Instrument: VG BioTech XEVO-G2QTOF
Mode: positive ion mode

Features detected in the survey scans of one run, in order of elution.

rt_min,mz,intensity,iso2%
12.80,168.002,3.3e2,-
12.80,804.445,3.3e2,-
12.80,645.299,3.5e2,-
12.80,294.891,3.4e2,-
12.80,160.984,5.2e2,-
12.80,179.989,4.5e2,-
12.80,100.014,4.4e2,-
12.80,165.995,3.3e2,-
12.80,69.992,4.9e2,-
12.81,144.964,5.1e2,-
12.81,172.987,4.0e2,-
12.81,153.986,3.4e2,-
12.81,125.965,5.7e2,-
12.81,286.908,5.3e2,-
12.81,308.888,3.9e2,-
12.81,282.909,3.5e2,-
12.81,125.968,5.7e2,-
12.81,270.889,4.9e2,-
12.81,245.880,3.8e2,-
12.81,108.024,4.9e2,-
12.81,199.992,4.1e2,-
12.81,341.899,4.0e2,-
12.82,176.956,3.4e2,-
12.82,148.972,4.8e2,-
12.82,180.008,3.7e2,-
12.82,282.913,3.6e2,-
12.82,199.987,6.1e2,-
12.82,576.513,5.6e2,-
12.83,108.963,6.7e2,-
12.83,91.495,3.3e2,-
12.83,158.990,4.9e2,-
12.83,140.956,3.6e2,-
12.83,156.965,5.0e2,-
12.83,271.894,4.4e2,-
12.84,140.962,3.7e2,-
12.84,200.976,3.6e2,-
12.84,89.011,3.5e2,-
12.84,188.982,4.1e2,-
12.84,140.964,4.1e2,-
12.84,90.493,3.2e2,-
